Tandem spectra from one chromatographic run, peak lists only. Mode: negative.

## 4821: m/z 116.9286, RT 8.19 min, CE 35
(99.9253 0.913), (100.9255 0.054), (116.9280 1.000)

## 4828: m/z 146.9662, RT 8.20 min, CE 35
(61.9880 1.000), (89.0239 0.161), (100.9256 0.079), (100.9328 0.062), (102.9315 0.266), (102.9373 0.061), (102.9481 0.180), (121.0695 0.046), (146.9654 0.080)

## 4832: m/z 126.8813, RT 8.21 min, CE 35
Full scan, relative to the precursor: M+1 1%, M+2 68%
(52.5824 0.388), (69.2723 0.372), (112.8727 0.370), (126.8803 1.000)

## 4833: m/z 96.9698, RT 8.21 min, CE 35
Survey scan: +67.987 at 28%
(78.9586 1.000), (79.9569 0.336)

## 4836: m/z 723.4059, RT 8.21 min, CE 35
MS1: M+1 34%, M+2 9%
(71.0847 0.498), (78.0595 0.534), (119.8356 0.520), (125.0952 0.570), (148.8079 1.000), (148.8167 0.686), (181.0106 0.526), (182.9239 0.519), (462.2686 0.563), (521.9500 0.685), (653.3935 0.593), (669.9478 0.550)

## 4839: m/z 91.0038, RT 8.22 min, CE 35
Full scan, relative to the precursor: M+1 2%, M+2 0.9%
(50.6252 0.888), (66.4804 0.790), (67.8567 0.970), (71.6506 1.000), (77.8426 0.856), (79.5846 0.837), (79.7728 0.904), (84.4498 0.919)

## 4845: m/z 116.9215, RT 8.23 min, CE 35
(73.0291 0.032), (99.9253 1.000), (100.9255 0.045)

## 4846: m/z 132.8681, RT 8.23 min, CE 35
(99.9252 0.122), (100.9331 0.549), (102.9315 0.270), (102.9373 0.047), (115.9202 1.000), (132.8673 0.605)

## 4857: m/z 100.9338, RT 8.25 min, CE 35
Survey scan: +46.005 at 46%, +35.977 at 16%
(52.2994 0.616), (53.3030 0.606), (57.9596 0.748), (58.3332 0.600), (61.4233 0.621), (64.5863 0.647), (66.2574 0.750), (69.6002 0.767), (69.6251 0.769), (90.8056 0.636), (94.8108 0.675), (100.9331 1.000)

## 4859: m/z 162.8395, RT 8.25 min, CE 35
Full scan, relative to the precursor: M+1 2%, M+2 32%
(52.0578 0.016), (94.9244 0.033), (115.9689 0.020), (118.9920 0.034), (145.9183 0.017), (162.8384 1.000)

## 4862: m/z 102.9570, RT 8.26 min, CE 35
(64.8394 0.749), (72.8358 0.872), (74.5354 0.854), (95.4633 1.000)

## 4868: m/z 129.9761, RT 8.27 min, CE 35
(61.9879 1.000), (80.9918 0.055), (82.9693 0.056), (88.0398 0.251)

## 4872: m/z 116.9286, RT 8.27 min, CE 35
(99.9253 0.918), (100.9253 0.048), (116.9280 1.000)

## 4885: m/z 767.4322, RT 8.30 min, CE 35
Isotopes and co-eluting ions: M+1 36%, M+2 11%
(51.9592 0.835), (57.9685 0.797), (101.8669 0.993), (120.1176 0.843), (130.8386 0.774), (390.4066 0.958), (550.9464 0.887), (729.3496 1.000)

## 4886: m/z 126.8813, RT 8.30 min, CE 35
(65.0070 0.354), (82.9157 0.339), (116.0560 0.378), (126.8803 1.000)

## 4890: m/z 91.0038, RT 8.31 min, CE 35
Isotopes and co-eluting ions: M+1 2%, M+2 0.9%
(55.6647 0.870), (65.8230 0.835), (66.4312 0.779), (70.4007 1.000)

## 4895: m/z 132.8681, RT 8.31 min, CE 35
(99.9254 0.147), (100.9331 0.563), (102.9315 0.259), (102.9372 0.051), (115.9202 1.000), (132.8672 0.529)

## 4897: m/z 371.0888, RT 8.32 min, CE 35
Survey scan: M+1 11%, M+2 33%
(58.9881 0.850), (63.8875 0.835), (80.0201 0.726), (151.1685 0.852), (159.1311 0.759), (185.1809 0.878), (188.9481 0.836), (190.9649 0.713), (200.9397 0.791), (240.2233 0.917), (335.1091 1.000)

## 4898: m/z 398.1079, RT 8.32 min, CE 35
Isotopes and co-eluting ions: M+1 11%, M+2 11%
(61.9879 1.000), (63.0561 0.075), (152.1238 0.080), (180.0027 0.084), (269.0013 0.127), (323.1369 0.096)

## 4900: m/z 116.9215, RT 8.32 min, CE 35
(99.9253 1.000), (100.9255 0.060)

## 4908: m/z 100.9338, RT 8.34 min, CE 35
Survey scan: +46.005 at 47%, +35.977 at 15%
(56.7863 0.737), (56.8546 1.000), (62.6866 0.870), (69.7096 0.802), (88.7632 0.863), (88.8235 0.846), (100.9331 0.829)

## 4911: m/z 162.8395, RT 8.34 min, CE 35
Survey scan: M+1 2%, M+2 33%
(99.9721 0.014), (118.9919 0.021), (119.0501 0.015), (160.9190 0.013), (162.8385 1.000)

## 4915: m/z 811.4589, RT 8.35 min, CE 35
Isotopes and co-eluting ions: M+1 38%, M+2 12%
(60.8952 0.822), (107.0626 0.917), (140.8628 0.875), (157.9433 0.967), (183.1905 0.955), (303.9832 0.955), (306.6898 0.839), (437.1144 1.000), (642.2327 0.877)

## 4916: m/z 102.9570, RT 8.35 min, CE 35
(51.3887 0.842), (55.8303 0.884), (66.0627 0.944), (72.4820 1.000), (82.6314 0.989)

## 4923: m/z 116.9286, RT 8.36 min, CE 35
(99.9253 0.900), (100.9255 0.052), (116.9280 1.000)

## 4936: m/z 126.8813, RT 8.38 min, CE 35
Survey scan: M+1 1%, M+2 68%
(52.9269 0.609), (55.0285 0.678), (114.1065 0.691), (126.8807 1.000)

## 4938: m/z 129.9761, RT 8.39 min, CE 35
(53.9108 0.063), (61.9880 1.000), (88.0398 0.172), (101.9662 0.065)

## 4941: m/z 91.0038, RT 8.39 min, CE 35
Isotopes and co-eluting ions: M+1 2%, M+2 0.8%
(50.3078 0.711), (54.4571 0.838), (57.3616 1.000), (61.2198 0.785), (65.7933 0.771), (66.7891 0.785), (67.2148 0.837), (76.7540 0.814), (78.1121 0.698), (84.4423 0.803)

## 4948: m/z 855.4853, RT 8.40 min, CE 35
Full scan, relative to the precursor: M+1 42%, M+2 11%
(112.0693 0.758), (147.1753 0.798), (421.8239 0.735), (442.6714 0.808), (607.8240 0.867), (607.8818 1.000)

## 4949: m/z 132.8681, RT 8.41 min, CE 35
(99.9253 0.128), (100.9331 0.603), (102.9315 0.277), (102.9373 0.075), (115.9202 1.000), (132.8672 0.441)

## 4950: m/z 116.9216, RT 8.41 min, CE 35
(73.0290 0.030), (99.9253 1.000), (100.9255 0.059)

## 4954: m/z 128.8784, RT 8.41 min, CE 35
(82.0415 0.039), (82.9266 0.039), (85.0290 0.054), (97.9308 0.080), (98.9387 1.000), (128.8773 0.062)

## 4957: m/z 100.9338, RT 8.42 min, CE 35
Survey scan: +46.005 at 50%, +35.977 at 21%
(57.8831 0.834), (58.8450 0.937), (94.6912 0.907), (100.9333 1.000)

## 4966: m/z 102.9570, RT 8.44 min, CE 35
(60.1995 0.945), (67.2542 0.968), (70.9920 1.000), (90.2623 0.986)

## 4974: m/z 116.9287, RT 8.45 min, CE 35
(99.9253 0.938), (100.9255 0.058), (116.9280 1.000)

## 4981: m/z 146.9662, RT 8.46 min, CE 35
(61.9605 0.053), (61.9880 1.000), (76.9467 0.054), (89.0239 0.148), (100.9330 0.100), (102.9315 0.318), (102.9372 0.096), (102.9482 0.229), (114.1015 0.056), (131.9122 0.053), (146.9655 0.066)

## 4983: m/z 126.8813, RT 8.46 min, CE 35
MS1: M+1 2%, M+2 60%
(50.0885 0.353), (51.7660 0.386), (54.2717 0.364), (56.7345 0.340), (57.8773 0.390), (60.3666 0.344), (73.5382 0.399), (77.3012 0.368), (99.7290 0.424), (122.6008 0.367), (126.8801 1.000)

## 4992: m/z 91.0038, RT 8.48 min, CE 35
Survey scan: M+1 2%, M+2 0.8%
(56.9431 0.896), (86.0539 1.000)

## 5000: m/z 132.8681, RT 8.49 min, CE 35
(99.9254 0.142), (100.9332 0.527), (102.9315 0.267), (102.9374 0.058), (115.9202 1.000), (132.8673 0.461)

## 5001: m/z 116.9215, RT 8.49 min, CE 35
(73.0291 0.031), (99.9253 1.000), (100.9255 0.058)

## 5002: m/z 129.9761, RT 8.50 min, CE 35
(61.9879 1.000), (72.1040 0.056), (88.0398 0.242), (97.9308 0.072)

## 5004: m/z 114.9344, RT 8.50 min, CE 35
(61.0214 0.071), (81.8676 0.079), (97.9308 0.887), (114.9335 1.000)

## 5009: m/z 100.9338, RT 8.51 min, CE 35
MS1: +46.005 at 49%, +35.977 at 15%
(58.2216 0.775), (58.6547 0.755), (59.4674 1.000), (70.6068 0.901), (77.8351 0.917), (83.3933 0.906), (83.8775 0.869)

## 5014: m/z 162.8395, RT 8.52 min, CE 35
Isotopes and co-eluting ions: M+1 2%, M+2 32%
(58.9341 0.026), (79.9817 0.024), (85.1104 0.032), (86.9044 0.031), (118.9918 0.087), (162.8385 1.000)

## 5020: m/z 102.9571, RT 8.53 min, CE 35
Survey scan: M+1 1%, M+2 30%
(54.7357 0.815), (63.9026 0.842), (68.9888 0.831), (83.2166 1.000), (85.9441 0.909), (87.3708 0.829), (90.2212 0.958), (95.3023 0.967)

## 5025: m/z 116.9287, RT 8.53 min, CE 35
(99.9253 0.890), (100.9255 0.064), (116.9280 1.000)

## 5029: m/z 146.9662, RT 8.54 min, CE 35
(60.9652 0.041), (61.0742 0.041), (61.9879 1.000), (89.0239 0.073), (100.9329 0.053), (102.9315 0.188), (102.9483 0.222), (146.9653 0.059)

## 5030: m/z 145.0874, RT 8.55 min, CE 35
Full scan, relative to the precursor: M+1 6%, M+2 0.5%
(99.0811 0.300), (99.9253 0.070), (100.9331 1.000), (116.9281 0.032), (145.0864 0.237)

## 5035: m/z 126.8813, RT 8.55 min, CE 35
(78.8830 0.813), (126.8802 1.000)

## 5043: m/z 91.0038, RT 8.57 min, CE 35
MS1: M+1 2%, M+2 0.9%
(50.1703 0.797), (50.9603 0.850), (54.4046 0.867), (54.4084 0.810), (59.1991 0.819), (60.3219 0.838), (64.6356 0.838), (76.5943 1.000), (82.7492 0.905)

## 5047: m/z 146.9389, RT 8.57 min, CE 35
(61.9879 1.000), (67.9040 0.041), (81.0411 0.041), (89.0239 0.044), (100.9326 0.049), (102.9315 0.267), (102.9372 0.085), (102.9481 0.179), (117.9187 0.037), (119.1464 0.043)

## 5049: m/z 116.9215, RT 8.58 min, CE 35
(99.9253 1.000), (100.9254 0.072)

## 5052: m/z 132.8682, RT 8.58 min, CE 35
(99.9253 0.176), (100.9331 0.573), (102.9315 0.313), (102.9372 0.063), (115.9202 1.000), (132.8673 0.446)

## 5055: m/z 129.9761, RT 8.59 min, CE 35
(55.0631 0.051), (61.9879 1.000), (88.0402 0.235), (88.0426 0.072), (90.8603 0.050), (92.0726 0.054)

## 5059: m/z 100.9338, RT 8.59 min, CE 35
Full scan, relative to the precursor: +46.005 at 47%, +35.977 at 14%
(62.0655 0.403), (100.9331 1.000)

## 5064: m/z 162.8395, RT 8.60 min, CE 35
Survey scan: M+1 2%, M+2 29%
(114.1320 0.019), (118.0293 0.019), (118.9920 0.069), (162.8385 1.000)

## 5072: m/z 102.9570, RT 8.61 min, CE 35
(50.7069 0.948), (51.0151 0.991), (55.6315 0.927), (63.7507 0.884), (67.6792 0.805), (74.5723 0.774), (81.6453 0.808), (89.8227 1.000)

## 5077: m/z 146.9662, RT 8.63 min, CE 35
(61.9879 1.000), (89.0238 0.127), (92.9429 0.053), (95.1177 0.043), (100.9326 0.067), (102.9315 0.336), (102.9373 0.049), (102.9482 0.253), (146.9653 0.056)

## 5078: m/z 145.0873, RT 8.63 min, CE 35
(99.0811 0.094), (99.9253 0.097), (100.9332 1.000), (145.0865 0.061)

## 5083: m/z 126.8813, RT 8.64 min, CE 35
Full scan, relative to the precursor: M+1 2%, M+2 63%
(51.0205 0.281), (113.8988 0.281), (126.8804 1.000)

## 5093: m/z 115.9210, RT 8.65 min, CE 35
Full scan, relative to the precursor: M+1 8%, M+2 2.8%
(99.9253 0.941), (115.9202 1.000)

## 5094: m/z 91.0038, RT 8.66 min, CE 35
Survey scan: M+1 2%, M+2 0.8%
(50.5735 0.797), (60.4742 0.864), (82.7866 0.758), (82.7894 0.875), (84.3481 1.000), (88.2249 0.819)

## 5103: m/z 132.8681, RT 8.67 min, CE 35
(99.9255 0.125), (100.9331 0.513), (102.9315 0.270), (102.9373 0.038), (115.9202 1.000), (132.8673 0.509)

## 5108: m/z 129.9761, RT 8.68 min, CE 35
(61.9880 1.000), (73.5880 0.058), (88.0399 0.281), (89.7813 0.049), (106.3543 0.056)

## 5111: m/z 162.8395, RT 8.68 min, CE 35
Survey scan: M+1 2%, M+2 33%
(57.9960 0.008), (106.9928 0.007), (118.9918 0.028), (119.0499 0.011), (126.0798 0.007), (162.8385 1.000)

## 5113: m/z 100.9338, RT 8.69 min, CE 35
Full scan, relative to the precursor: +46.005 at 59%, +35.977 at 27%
(66.0945 0.876), (87.0921 1.000), (88.0316 0.961)

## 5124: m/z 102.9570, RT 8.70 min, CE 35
(54.0533 0.915), (57.0061 0.958), (58.9303 1.000), (68.9301 0.976)

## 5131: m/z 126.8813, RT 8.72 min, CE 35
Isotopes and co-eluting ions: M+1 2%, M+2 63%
(53.9182 0.263), (59.1916 0.283), (62.4962 0.344), (68.3244 0.378), (69.3690 0.275), (76.2920 0.279), (78.6536 0.313), (113.8304 0.280), (126.8803 1.000)

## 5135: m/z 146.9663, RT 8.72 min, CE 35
(61.9880 1.000), (89.0238 0.110), (100.9327 0.085), (102.9314 0.273), (102.9374 0.076), (102.9480 0.182), (111.9088 0.054), (142.0141 0.049)

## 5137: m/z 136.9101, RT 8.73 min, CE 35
(93.0341 1.000)

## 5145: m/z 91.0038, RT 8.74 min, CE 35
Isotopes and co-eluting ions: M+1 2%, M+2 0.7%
(51.8569 0.917), (52.5641 0.820), (53.6964 0.766), (60.0074 0.865), (63.6729 0.797), (70.4160 0.824), (82.6594 0.960), (89.4110 1.000)

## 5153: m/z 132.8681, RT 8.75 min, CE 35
(99.9254 0.157), (100.9332 0.524), (102.9315 0.254), (102.9374 0.068), (115.9202 1.000), (132.8673 0.451)

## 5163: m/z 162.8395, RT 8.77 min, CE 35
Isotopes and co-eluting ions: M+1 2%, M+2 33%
(59.0154 0.012), (62.9752 0.011), (63.9491 0.012), (64.9652 0.011), (94.1157 0.012), (94.9246 0.015), (118.9920 0.046), (162.8385 1.000)

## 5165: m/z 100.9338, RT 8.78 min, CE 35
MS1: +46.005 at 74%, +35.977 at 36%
(86.8941 0.994), (87.0682 1.000), (95.0953 0.998)

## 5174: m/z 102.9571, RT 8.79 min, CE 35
(50.7067 0.946), (59.3768 0.955), (64.7599 0.730), (66.6653 0.819), (76.1303 0.883), (80.5729 0.814), (82.2881 1.000)

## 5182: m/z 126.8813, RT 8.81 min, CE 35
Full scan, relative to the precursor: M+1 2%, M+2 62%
(52.9703 0.307), (86.0181 0.285), (119.1336 0.322), (119.9990 0.333), (126.8804 1.000)

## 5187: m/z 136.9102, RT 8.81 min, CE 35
(93.0341 1.000)

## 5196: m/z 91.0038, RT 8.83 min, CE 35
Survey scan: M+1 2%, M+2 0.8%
(52.2509 0.782), (55.8019 0.781), (56.1277 0.874), (74.7743 0.837), (78.9560 1.000), (89.2303 0.857)

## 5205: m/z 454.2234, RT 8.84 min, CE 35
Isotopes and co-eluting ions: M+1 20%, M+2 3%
(96.9596 0.053), (151.0159 0.366), (181.0264 1.000)

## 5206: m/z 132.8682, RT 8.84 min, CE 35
(99.9253 0.115), (100.9332 0.561), (102.9315 0.249), (102.9373 0.049), (115.9202 1.000), (132.8673 0.341)

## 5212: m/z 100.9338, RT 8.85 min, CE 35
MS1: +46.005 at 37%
(51.2539 0.745), (58.7769 0.744), (60.8843 0.755), (63.8558 0.833), (87.1739 0.843), (97.5196 0.758), (100.9329 1.000)

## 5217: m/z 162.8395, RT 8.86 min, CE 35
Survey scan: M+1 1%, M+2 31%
(67.9029 0.028), (118.9919 0.109), (162.8385 1.000)

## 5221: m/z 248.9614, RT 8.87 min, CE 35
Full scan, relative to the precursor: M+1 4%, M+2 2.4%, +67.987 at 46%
(90.9037 0.038), (92.9195 0.436), (112.9851 1.000), (136.9091 0.322), (180.8984 0.049)

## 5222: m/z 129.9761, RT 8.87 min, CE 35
(52.0361 0.054), (61.9879 1.000), (69.0423 0.052), (72.0463 0.049), (84.8783 0.049), (88.0398 0.191), (97.9305 0.051)

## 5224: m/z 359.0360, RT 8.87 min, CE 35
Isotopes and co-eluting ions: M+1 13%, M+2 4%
(100.9332 0.113), (102.9481 0.045), (223.0946 0.063), (254.0146 0.044), (269.0019 1.000), (270.0096 0.407), (284.0252 0.385), (285.0338 0.091), (301.1801 0.043), (312.9921 0.034), (315.0434 0.189), (328.0151 0.062), (329.1754 0.093), (359.0334 0.191)

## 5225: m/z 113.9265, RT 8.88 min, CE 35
(67.4951 0.097), (72.7218 0.110), (78.1228 0.110), (84.3157 0.113), (97.9309 0.798), (106.7338 0.108), (113.9257 1.000)

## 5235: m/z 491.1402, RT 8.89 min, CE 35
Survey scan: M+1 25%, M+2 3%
(100.9331 1.000), (130.9436 0.612)

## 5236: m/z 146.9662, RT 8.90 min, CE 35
(61.9880 1.000), (89.0238 0.043), (100.9327 0.051), (102.9315 0.271), (102.9373 0.082), (102.9482 0.146), (132.1409 0.037), (146.9649 0.049)

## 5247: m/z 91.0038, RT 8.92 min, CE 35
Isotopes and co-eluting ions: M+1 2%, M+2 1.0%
(53.1202 0.988), (54.2196 0.915), (61.8227 0.939), (88.6975 1.000), (88.7630 0.970)

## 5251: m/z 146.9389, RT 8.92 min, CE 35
(61.9879 1.000), (72.0470 0.046), (89.0238 0.061), (100.9326 0.068), (102.9315 0.333), (102.9481 0.093), (120.1622 0.041), (125.1419 0.041), (129.0183 0.051)

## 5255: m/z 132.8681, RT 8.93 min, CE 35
(99.9254 0.163), (100.9332 0.638), (102.9316 0.280), (102.9373 0.040), (115.9202 1.000), (132.8673 0.306)

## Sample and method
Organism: Homo sapiens
Acquired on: Thermo Fusion Tribrid Orbitrap
Preparation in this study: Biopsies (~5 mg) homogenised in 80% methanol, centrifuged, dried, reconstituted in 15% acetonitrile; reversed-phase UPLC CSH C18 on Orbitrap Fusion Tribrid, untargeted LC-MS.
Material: colon biopsy
Clinical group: non-IBD control
Treatment: none (non-IBD control)
Sample: sample source: Biopsy; chromatography: Reversed phase; ACQUITY UPLC CSH C18 (100 x 1 mm, 1.7 um)
Title: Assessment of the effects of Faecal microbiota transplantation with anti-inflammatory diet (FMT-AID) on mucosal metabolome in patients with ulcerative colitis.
